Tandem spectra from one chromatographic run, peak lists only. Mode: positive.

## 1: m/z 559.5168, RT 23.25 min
strong (>30%): 280.2622
medium (5-30%): 542.5656 524.5831 263.2627 245.2215

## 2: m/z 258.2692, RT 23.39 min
strong (>30%): 116.0188 103.1026 102.0282 89.0594 88.0002
medium (5-30%): 220.2561 215.1570 201.2070 187.2008 173.2259 172.1478 159.1109 158.1145 145.0471 144.1420 131.0623 130.0831 117.0318 114.1394 100.0175 86.0905 74.1010 70.9797
weak (<5%): 238.2916 214.1955 186.1467 164.1819 97.1135 96.1352

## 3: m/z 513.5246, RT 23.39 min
strong (>30%): 258.2704 257.2668 256.2634
medium (5-30%): 325.1495 188.7871
weak (<5%): 436.3904 229.8373 128.0848 117.1215 99.8813

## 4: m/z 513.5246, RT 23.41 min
strong (>30%): 258.2409 257.2762 256.2471

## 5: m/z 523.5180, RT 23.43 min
strong (>30%): 184.0734 104.1069
medium (5-30%): 506.3604

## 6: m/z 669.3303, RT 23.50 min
strong (>30%): 613.2690 557.2067 369.1831 313.1204
medium (5-30%): 669.3321 283.1097 245.0942 181.0264
weak (<5%): 501.1445

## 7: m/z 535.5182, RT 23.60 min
strong (>30%): 280.2360
medium (5-30%): 279.2369 278.2133 263.2479 256.2332 245.1731

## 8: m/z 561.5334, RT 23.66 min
strong (>30%): 543.4706 306.2669
medium (5-30%): 544.4670 503.1546 501.3594 461.2992 434.4304 341.4002 305.3418 289.3232 271.1472 256.2802
weak (<5%): 517.6752 427.6606 307.0875 294.3183

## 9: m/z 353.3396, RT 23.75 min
strong (>30%): 353.3448 191.1797 151.1484 149.1327 137.1326 123.1169 111.1168 109.1012 97.1011 95.0854
medium (5-30%): 317.3202 275.2743 247.2422 233.2265 219.2112 207.2111 205.1956 193.1954 179.1796 177.1639 167.1432 165.1639 163.1484 139.1485 135.1170 127.1118 125.1326 121.1012
weak (<5%): 335.3303 221.2267 125.0964

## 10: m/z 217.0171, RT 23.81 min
strong (>30%): 199.0212 172.9926 157.0558 155.1028
medium (5-30%): 200.0158 198.1802 189.1060 175.1197 174.0089 158.0445 146.9891 133.0004 129.0114 121.1526 119.0331 114.0721 111.1125 95.0256
weak (<5%): 180.2102 81.0624

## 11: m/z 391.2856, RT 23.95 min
strong (>30%): 373.2961 279.1766 250.9662 195.1028 148.9968
medium (5-30%): 374.2325 331.2441 285.3323 261.1267 177.0344 166.9416 133.0364 113.0956 89.0220
weak (<5%): 349.2787 347.2934

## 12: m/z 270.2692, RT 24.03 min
strong (>30%): 253.1405 235.1712
medium (5-30%): 252.1118 251.2834 250.3148 234.1696 232.2277 211.1866 210.0598 187.2318 186.1942 179.0757 172.1249 158.1194 139.0622 136.0585 135.0179 123.0832 121.0421 111.0615 103.0105 102.0559 100.0539 97.0983 89.1191 88.0130 80.9887
weak (<5%): 228.1581 214.1703 157.1031 152.1545 143.0904 137.1199 126.1058 125.0925 69.0329

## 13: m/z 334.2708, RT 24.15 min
strong (>30%): 304.2611
medium (5-30%): 334.2684 316.2998

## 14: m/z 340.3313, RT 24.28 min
strong (>30%): 323.3357 322.3086 312.3649
medium (5-30%): 305.3180 304.3169 298.3668 296.2515 295.2234 294.1480 291.2693 285.2679 284.1845 281.2738 280.2637 278.3322 270.2021 268.3008 266.7393 263.7144 256.1048 245.2374 228.1435 186.0745 152.0978
weak (<5%): 325.1471 297.2292 269.1490 252.0679 242.2262 240.1178 225.9988

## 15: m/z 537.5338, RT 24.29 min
strong (>30%): 256.2636
medium (5-30%): 507.6153 478.8650 477.3991 419.8492 416.0378 405.3384 300.0608 299.0599 282.2795 282.0523 281.0517 277.1386 265.2534 246.9830 156.9566 149.0450 147.0634 117.0700
weak (<5%): 277.1621 103.9116

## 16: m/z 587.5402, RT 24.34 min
strong (>30%): 569.5256 306.2475 282.2704
medium (5-30%): 570.5291 551.5192 543.4979 527.4321 499.4910 475.4125 457.2383 447.4933 446.8155 445.8610 413.3732 370.2875 289.3471 271.2518 265.2480
weak (<5%): 552.3542 524.5964 488.8117 481.3127 341.3132 305.3277 211.0664

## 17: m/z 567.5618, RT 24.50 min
strong (>30%): 549.4465 495.4900 285.2773 284.2476 283.2874
medium (5-30%): 558.2921 550.4414 531.3931 509.4141 507.4941 506.5321 477.4735 463.5211 457.2479 437.2920 435.3028 427.3328 426.4873 423.4493 393.3793 286.2003 282.2819 268.3004
weak (<5%): 523.4366 508.3509 479.2329 409.1521 339.3102 307.1240 248.2594

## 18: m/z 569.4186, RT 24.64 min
strong (>30%): 551.4886 288.2015
medium (5-30%): 552.5078 550.6026 533.5570 509.4721 497.3792 429.3498 428.4917 410.7344 285.3107 284.3453
weak (<5%): 508.5506 496.4786 481.5493 286.3528

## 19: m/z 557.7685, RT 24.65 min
strong (>30%): 540.4185 539.4094 522.5722 497.4604
medium (5-30%): 551.8423 549.5192 529.4031 523.6249 521.3469 515.4162 513.4464 501.2757 499.3179 498.4322 478.9256 469.3509 460.3773 459.2630 456.7484 425.3107 417.8451 416.7481 413.4980 411.3656 371.2729 361.7334 351.3764 347.1733 311.2156 304.3013 299.0380 294.3665 282.3446 277.0256 276.0516 201.1273

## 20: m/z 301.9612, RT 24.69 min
strong (>30%): 161.1186
medium (5-30%): 181.1302 170.1240

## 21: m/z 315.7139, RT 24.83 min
strong (>30%): 298.3163 297.2641
medium (5-30%): 299.2378 282.3224 280.3323 263.3120 259.1992 255.1562 245.2064 231.1635 217.2643 213.1425 203.1559 189.2102 187.1821 185.1180 116.9364
weak (<5%): 241.2328 229.1789 171.1163 149.1783

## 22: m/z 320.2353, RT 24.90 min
strong (>30%): 303.3077 302.2772 285.2810
medium (5-30%): 310.8426 301.3474 292.1841 284.2541 278.2102 276.1568 273.2531 264.3167 263.1905 262.2574 261.2059 260.2682 250.2838 236.1642 225.1541 220.2394 205.2488 184.1320 179.2259 177.1371 168.1062 159.1507 125.1230 109.1347 81.1153
weak (<5%): 291.2622 194.1293

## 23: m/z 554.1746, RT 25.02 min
strong (>30%): 537.4777
medium (5-30%): 536.3693 284.2705 283.2563 282.2526 272.3187 271.2622 270.3131
weak (<5%): 535.3278

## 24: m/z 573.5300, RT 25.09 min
strong (>30%): 556.4351 555.5072 433.9314 304.2270
medium (5-30%): 557.5920 554.8007 538.0319 517.3671 515.4788 514.3556 513.3162 512.4964 489.0997 488.3288 485.3488 441.3088 426.3590 311.2483 304.9270 292.2357
weak (<5%): 538.6321 529.4827 498.7959 475.4725 473.4076 456.4368 379.4098 328.2706

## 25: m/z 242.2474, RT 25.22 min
strong (>30%): 225.1003 224.1099 206.1226
medium (5-30%): 223.1010 207.1696 200.0651 189.1397 183.0558 182.0834 171.1293 102.0991 88.0437
weak (<5%): 185.1300 172.0688 116.1310 110.0458

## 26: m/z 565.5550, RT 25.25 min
strong (>30%): 284.2742 283.2791 282.2978

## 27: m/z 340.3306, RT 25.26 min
strong (>30%): 322.3096 312.3259 310.3298 200.0378 186.0214
medium (5-30%): 323.3158 295.2990 283.2812 266.2567 233.1814 214.0534 172.0062 128.9523 105.9317 97.0052 95.0853

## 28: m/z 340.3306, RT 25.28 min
strong (>30%): 323.2769 322.2809
medium (5-30%): 325.0613 312.3771 305.3722 304.2820 298.2019 294.2906 284.2454 282.1311 280.1486 270.0710 268.1617 266.2942 265.2122 242.0172 228.1092 186.0330 171.9968 123.1018
weak (<5%): 267.1842 247.2264 136.0862 95.1274

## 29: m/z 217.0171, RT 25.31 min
strong (>30%): 199.1850 173.1519 157.0215 155.0202
medium (5-30%): 200.1437 198.2147 175.1469 174.0790 161.1369 154.0298 147.1378 146.1158 119.0908 111.0938 99.1011
weak (<5%): 194.1600 163.1374 115.1383

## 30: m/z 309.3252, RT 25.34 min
strong (>30%): 291.2089
medium (5-30%): 292.3658 282.2734 274.3139 273.2336 267.1783 263.2948 255.2385 253.1386 252.2615 251.2457 249.1772 245.2334 239.2468 235.1193 231.0886 225.2331 217.1515 207.2045 205.1538 165.0559 151.1448 149.0994 123.0753 111.1287 109.0650 95.0367
weak (<5%): 265.3064 193.2340 142.0349 137.1390 97.0029

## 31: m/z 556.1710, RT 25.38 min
strong (>30%): 539.4831 538.4739 415.4872
medium (5-30%): 547.4678 537.4058 528.3867 521.4048 520.5712 519.6174 513.4126 496.3039 495.5971 373.0655 371.0800 313.1739 311.1758 302.2053 295.7994 285.1912 283.2228
weak (<5%): 498.4729 497.5353 494.8158 481.5592 372.1205 284.2496 275.0683

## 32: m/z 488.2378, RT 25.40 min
strong (>30%): 471.3940 470.4035 280.1526
medium (5-30%): 469.3781 460.7054 453.2855 452.3140 446.3893 445.2708 443.6890 432.3155 428.3618 413.2597 401.0949 400.2487 387.2806 362.2863 354.7518 353.2334 348.1393 346.8998 327.2807 320.1812 319.2202 315.2074 306.1645 302.1766 263.2214 245.1617 206.8913 205.8571 175.0909 164.9582 161.0508 121.0492
weak (<5%): 426.4438

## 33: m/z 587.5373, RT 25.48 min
strong (>30%): 570.3763 569.4411 532.3633 531.3658 306.3068
medium (5-30%): 579.0242 573.0869 555.7292 552.3909 551.3402 545.4070 544.3853 543.4788 530.5671 529.6450 528.5341 527.4830 525.5018 524.3691 514.3354 513.4527 499.4275 489.3648 455.3485 452.4203 451.5158 447.3643 445.7190 417.3007 383.2870 370.1782 305.3107 289.3199 283.0858 282.2871 271.3290

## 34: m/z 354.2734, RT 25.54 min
strong (>30%): 337.3559 336.3559 267.0779 175.0871 103.0726
medium (5-30%): 335.3826 319.3119 318.2650 310.3275 295.2056 294.3261 285.1009 282.2682 266.3035 256.3020 109.1431
weak (<5%): 339.0425 298.3597 264.2979 241.2495 181.1092

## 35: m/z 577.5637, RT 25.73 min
strong (>30%): 559.5657 308.2568 296.3184
medium (5-30%): 560.5826 518.3973 517.4340 442.5352 282.2216 265.1947
weak (<5%): 519.3592 503.4652 435.8986 270.2979

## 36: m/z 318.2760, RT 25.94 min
strong (>30%): 301.1529 300.2782 276.1367 149.1292
medium (5-30%): 299.3262 290.2187 283.0368 282.1886 272.1757 262.1899 261.3221 260.2122 258.1455 248.2342 241.2356 236.1664 229.7480 227.0657 218.0670 217.2113 201.1978 192.1389 191.2330 189.1617 181.0793 180.0842 179.0014 178.1017 177.1006 156.9165 150.1728 139.0834 132.8449 121.0101 113.0904 109.0803

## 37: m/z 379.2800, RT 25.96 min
strong (>30%): 361.2982
medium (5-30%): 362.2781 351.3847 343.3979 337.3732 323.3118 320.1896 319.3082 291.2838 287.2036
weak (<5%): 333.3665 321.1886 277.1533 239.1923 137.0838

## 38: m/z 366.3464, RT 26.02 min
strong (>30%): 349.2493 348.2869
medium (5-30%): 338.4000 331.3269 330.2788 324.3029 310.2548 309.3479 308.2834 307.1794 306.3093 301.3359 296.3068 293.2614 282.3239 279.1146 278.2511 254.2852 250.2541 240.2360
weak (<5%): 350.2341 280.9522 214.1165 190.9556 123.0919 95.0486

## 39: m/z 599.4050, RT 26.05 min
strong (>30%): 221.1812 220.1780 219.1745
medium (5-30%): 128.9534

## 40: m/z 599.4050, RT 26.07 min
strong (>30%): 582.4205 221.1450 220.1189 219.1161
medium (5-30%): 581.5834 526.3260 525.2899
weak (<5%): 580.8858

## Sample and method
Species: Homo sapiens
MS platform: LTQ Orbitrap Velos
Method: lipidomics, positive mode
Material: Calu-3 2B4 cells
Time: 3 hours
Treatment: MERS-CoV delta4b mutant infection
Title: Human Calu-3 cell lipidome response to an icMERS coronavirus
